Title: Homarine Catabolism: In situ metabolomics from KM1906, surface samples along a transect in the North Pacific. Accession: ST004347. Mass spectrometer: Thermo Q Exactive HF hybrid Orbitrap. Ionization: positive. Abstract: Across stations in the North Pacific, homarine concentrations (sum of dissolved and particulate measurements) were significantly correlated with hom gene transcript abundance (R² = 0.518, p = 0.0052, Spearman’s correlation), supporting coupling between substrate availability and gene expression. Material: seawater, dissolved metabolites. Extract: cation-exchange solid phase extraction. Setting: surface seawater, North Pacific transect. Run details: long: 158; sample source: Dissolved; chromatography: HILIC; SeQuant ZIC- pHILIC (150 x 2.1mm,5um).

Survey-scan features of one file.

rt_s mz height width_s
3 91.055 1.4e6 6
3 71.050 1.3e6 4
3 113.060 4.8e5 4
3 95.086 4.8e5 6
3 109.101 4.1e5 6
3 107.086 3.8e5 6
3 97.065 3.7e5 6
3 105.045 3.3e5 6
3 219.047 3.0e5 6
3 129.091 2.9e5 6
3 169.122 2.5e5 6
3 127.075 2.5e5 6
3 143.107 2.5e5 6
3 123.117 2.2e5 6
3 127.112 2.0e5 6
3 155.107 1.5e5 7
4 214.089 9.7e7 4
4 231.116 1.4e7 4
4 158.027 6.0e6 4
4 141.000 2.6e6 4
4 95.050 2.3e6 4
4 61.040 1.6e6 3
4 212.074 1.5e6 4
4 60.045 1.5e6 3
4 228.069 1.3e6 4
4 89.035 7.8e5 7
4 210.058 6.8e5 4
4 102.092 6.5e5 4
4 230.084 4.5e5 6
4 77.039 3.6e5 5
4 136.021 2.2e5 12
4 170.027 2.2e5 6
4 75.056 1.8e5 6
4 102.055 1.4e5 7
5 113.108 1.8e8 3
5 74.097 1.4e8 3
5 111.092 9.3e7 3
5 139.123 5.5e7 3
5 157.133 4.9e7 3
5 96.081 3.7e7 3
5 88.076 2.3e7 3
5 132.102 2.2e7 3
5 114.092 1.8e7 3
5 116.107 1.2e7 3
5 159.149 1.0e7 3
5 98.097 9.2e6 3
5 112.076 7.4e6 3
5 100.112 7.0e6 3
5 70.066 5.4e6 3
5 130.086 3.9e6 3
5 158.118 2.6e6 3
5 131.118 2.4e6 8
5 156.150 1.9e6 3
5 154.134 1.3e6 4
5 86.061 1.3e6 4
5 144.138 1.2e6 3
5 90.092 1.1e6 3
5 100.051 1.1e6 3
5 85.077 1.0e6 6
5 142.123 9.6e5 3
5 80.050 6.2e5 10
5 118.123 4.6e5 3
5 119.069 4.3e5 5
5 125.107 4.1e5 3
5 126.128 3.0e5 4
5 84.081 2.9e5 5
5 186.149 2.4e5 3
5 174.112 1.9e5 4
5 227.342 1.8e5 6
5 128.144 1.6e5 3
6 72.081 4.3e7 4
6 87.092 3.1e6 6
6 94.066 1.2e6 4
6 89.108 9.2e5 13
6 128.954 7.3e5 5
6 99.092 7.1e5 4
6 86.097 4.3e5 3
6 145.170 2.2e5 4
6 73.078 1.9e5 4
6 62.982 1.6e5 5
6 68.050 1.5e5 6
8 383.399 2.9e5 9
9 284.197 4.4e5 84
9 339.264 3.7e5 87
9 369.135 1.2e5 11
10 324.077 3.7e5 17
10 520.355 1.9e5 14
10 108.081 1.3e5 29
13 194.085 3.5e5 86
13 341.103 7.9e5 84
13 297.049 1.7e5 85
19 88.113 1.4e5 127
28 269.035 3.7e5 85
29 296.045 4.0e6 85
30 125.071 2.0e5 31
32 100.076 4.2e5 60
32 112.062 1.7e5 14
34 112.076 2.5e5 14
36 89.108 3.8e5 59
37 128.954 2.5e5 24
49 128.954 2.3e5 26
49 112.076 2.0e5 6
50 125.071 2.2e5 24
58 114.111 2.3e5 195
74 112.062 2.0e5 18
74 95.061 1.3e5 64
76 92.037 7.9e5 103
76 128.954 1.9e5 6
86 124.087 6.3e5 104
86 125.071 2.1e5 50
91 432.238 3.0e5 11
91 460.269 3.0e5 12
91 415.211 2.0e5 10
93 264.144 2.3e5 6
94 159.065 7.1e5 7
95 236.113 2.1e6 7
97 316.212 4.3e5 11
97 367.094 2.0e5 15
98 272.970 1.7e5 16
98 235.154 1.6e5 9
98 195.138 1.3e5 13
99 163.075 9.8e5 11
99 101.060 3.0e5 12
99 284.186 2.6e5 14
99 181.122 1.8e5 12
99 191.164 1.8e5 9
99 165.091 1.2e5 9
99 239.128 8.1e5 10
99 158.154 4.6e5 12
99 300.217 2.9e5 9
99 255.159 2.3e5 8
99 260.151 2.2e5 18
99 183.078 2.0e5 8
99 272.186 1.8e5 9
99 202.144 1.7e5 11
99 109.065 1.2e5 30
100 95.050 1.6e5 31
100 192.138 1.6e5 13
100 130.159 1.5e5 208
101 273.127 1.7e5 9
101 188.128 1.5e5 8
101 171.102 1.4e5 9
101 111.081 1.2e5 14
102 199.180 3.1e6 11
102 259.147 1.4e6 18
102 251.185 1.3e6 7
102 217.107 8.3e5 9
102 207.159 5.5e5 8
102 105.034 5.0e5 10
102 234.134 3.4e5 8
102 224.186 3.2e5 8
102 234.077 2.8e5 115
102 173.081 2.1e5 7
102 147.102 2.1e5 6
102 115.076 1.9e5 10
102 153.091 1.8e5 19
102 296.243 1.4e5 6
102 64.016 1.4e5 21
102 252.217 1.2e5 6
103 169.086 2.6e5 8
103 228.123 2.2e5 7
103 148.097 1.8e5 7
104 163.133 3.3e7 7
104 180.159 1.1e7 7
104 107.071 3.0e6 7
104 149.060 2.3e6 7
104 89.060 1.2e6 7
104 208.191 1.1e6 6
104 211.096 1.0e6 7
104 130.086 7.5e5 7
104 256.154 3.4e5 8
104 144.138 3.0e5 7
104 101.096 2.8e5 6
104 83.086 2.6e5 7
104 262.165 1.9e5 7
105 119.069 3.3e5 22
105 191.128 2.8e5 6
105 208.154 2.5e5 7
105 169.122 1.7e5 14
105 97.065 1.3e5 28
106 132.102 4.7e5 15
106 204.102 3.5e5 9
106 183.102 2.6e5 9
106 212.074 2.2e5 8
106 213.160 1.9e5 11
106 168.138 1.7e5 15
106 89.071 1.5e5 7
106 237.170 1.4e5 8
107 171.149 1.5e7 7
107 149.117 1.3e6 6
107 73.065 1.0e6 7
107 275.142 4.4e5 8
107 230.085 3.6e5 9
107 246.170 2.3e5 7
107 91.055 1.6e5 44
107 123.117 1.6e5 19
107 107.086 1.6e5 15
107 131.107 1.4e5 8
107 218.139 1.2e5 9
108 166.144 3.5e5 6
108 155.107 2.2e5 10
108 179.128 2.1e5 7
108 379.332 1.8e5 7
108 241.227 1.4e5 11
109 196.170 1.2e7 10
109 198.185 4.4e6 11
109 194.154 1.2e6 10
109 225.196 4.6e5 15
109 109.101 1.5e5 37
109 150.091 1.2e5 9
110 184.169 5.2e7 11
110 179.064 4.4e5 8
110 156.138 2.3e5 11
110 286.157 1.7e5 11
111 193.143 1.6e6 6
111 238.201 3.5e5 7
111 128.954 1.3e5 18
112 142.123 1.7e6 7
112 210.170 8.1e5 6
112 367.332 4.7e5 8
112 229.227 3.6e5 8
112 117.091 3.0e5 8
112 136.076 2.7e5 7
112 141.091 1.3e5 10
112 135.102 3.3e6 6
112 152.128 5.5e5 6
112 118.086 5.2e5 14
112 184.133 3.2e5 12
112 89.108 2.6e5 31
112 388.254 1.6e5 8
112 139.112 1.5e5 14
112 139.075 1.4e5 9
113 165.112 4.2e5 6
113 182.139 2.7e5 6
113 172.076 2.2e5 7
113 198.149 1.8e5 17
113 159.113 1.3e5 6
114 344.228 2.0e5 7
115 100.076 3.5e5 51
115 195.092 2.8e5 10
115 156.081 2.1e5 8
115 128.107 2.1e5 17
115 115.076 2.0e5 6
115 133.086 1.5e5 6
115 112.062 1.3e5 17
115 152.107 1.3e5 11
115 144.081 1.2e5 9
116 166.086 2.3e6 7
116 226.180 2.6e5 7
116 244.191 2.5e5 9
116 276.065 2.4e5 10
116 125.036 1.9e5 6
116 289.248 1.6e5 8
116 162.091 1.6e5 12
116 140.107 1.2e5 31
117 125.060 1.3e5 8
118 300.202 2.2e5 8
118 196.155 1.4e5 7
118 220.097 1.3e5 10
119 121.086 2.7e5 6
119 179.128 2.1e5 9
119 126.091 2.0e5 9
119 143.107 1.9e5 8
119 154.086 1.2e5 11
121 190.050 2.0e6 7
121 167.107 6.7e5 10
121 250.086 6.5e5 10
121 172.039 3.7e5 7
121 130.065 1.6e5 10
121 148.076 1.5e5 10
122 211.087 4.9e5 12
122 248.186 4.6e5 9
122 185.117 3.2e5 11
122 256.175 2.3e5 7
122 151.091 1.2e5 7
123 124.087 6.0e5 18
123 239.149 4.6e5 7
124 100.076 2.7e6 6
124 138.091 5.2e5 8
124 118.086 5.0e5 9
124 246.206 2.1e5 12
124 264.065 1.8e5 18
125 302.196 4.0e5 8
125 152.128 8.7e5 6
125 135.102 6.7e5 7
125 172.133 3.7e5 13
125 117.091 2.3e5 6
125 127.039 2.1e5 6
125 536.209 1.9e5 5
125 117.102 1.7e5 8
125 219.057 1.5e5 5
126 132.102 6.3e5 159
126 266.081 5.8e5 9
126 112.076 2.8e5 22
127 155.118 4.6e5 6
127 149.023 3.8e5 10
127 182.139 1.2e5 5
128 114.092 4.9e7 6
128 195.123 2.4e6 5
128 212.149 5.1e5 5
128 103.087 2.2e5 5
128 115.089 1.7e5 5
129 143.118 1.3e5 5
130 171.102 1.5e5 11
130 157.076 1.4e5 14
130 234.170 1.3e5 7
131 135.097 4.5e5 12
131 154.050 2.8e5 7
131 267.960 1.4e5 5
131 269.958 1.4e5 5
132 182.154 1.5e5 8
132 131.060 1.3e5 6
132 200.164 1.3e5 14
133 224.071 9.6e5 9
133 206.081 6.3e5 5
133 94.066 3.7e5 6
133 251.081 2.0e5 9
134 202.180 5.5e6 6
134 239.081 2.1e6 10
134 146.060 1.2e6 5
134 158.118 9.0e5 5
134 118.086 6.7e5 7
134 227.175 6.1e5 5
134 172.076 4.5e5 5
134 124.076 2.8e5 10
134 161.071 2.1e5 7
134 188.128 2.0e5 5
134 248.071 1.2e5 7
135 174.055 3.0e7 4
135 151.096 5.1e6 4
135 168.123 3.2e6 4
135 200.071 2.1e6 4
135 188.071 1.4e6 5
135 239.139 1.3e6 5
135 214.050 1.3e6 4
135 110.060 9.8e5 5
135 223.971 8.7e5 5
135 177.065 8.5e5 4
135 284.197 7.9e5 5
135 190.050 6.9e5 4
135 226.050 6.7e5 5
135 213.066 6.0e5 4
135 198.055 5.7e5 5
135 223.087 4.4e5 8
135 196.154 4.4e5 3
135 156.102 4.2e5 5
135 178.068 3.8e5 3
135 125.071 3.6e5 23
135 225.066 3.3e5 5
135 216.066 3.2e5 4
135 89.060 3.1e5 5
135 98.060 3.0e5 4
135 116.017 2.7e5 4
135 172.097 2.2e5 5
135 155.107 2.1e5 5
135 180.102 2.0e5 5
135 171.055 1.8e5 6
135 185.117 1.8e5 5
135 172.039 1.8e5 5
135 198.149 1.8e5 5
135 227.139 1.7e5 5
135 95.086 1.6e5 9
135 187.144 1.6e5 4
135 241.060 1.5e5 19
135 137.071 1.5e5 5
135 169.086 1.5e5 5
135 242.045 1.5e5 5
135 290.207 1.4e5 5
135 265.061 1.4e5 5
135 232.154 1.4e5 4
135 237.066 1.3e5 5
135 216.159 1.3e5 5
135 142.086 1.3e5 9
135 255.076 1.2e5 5
135 247.167 4.6e6 5
135 124.087 2.4e6 5
135 88.040 1.4e6 4
135 150.076 1.1e6 4
135 144.102 8.4e5 6
135 186.112 6.5e5 5
135 201.066 6.0e5 4
135 189.066 4.9e5 5
135 166.086 4.7e5 5
135 130.086 4.5e5 5
135 217.107 3.1e5 5
135 280.175 2.9e5 4
135 195.134 2.6e5 4
135 173.071 2.4e5 29
135 163.050 2.1e5 7
135 252.144 1.7e5 4
135 133.086 1.5e5 4
135 267.076 1.4e5 5
135 199.050 1.2e5 6
136 140.034 3.0e6 8
136 122.024 5.4e5 8
136 197.071 4.6e5 18
137 119.061 1.1e6 12
137 118.086 7.3e5 187
139 86.061 3.1e5 26
140 125.071 4.4e5 12
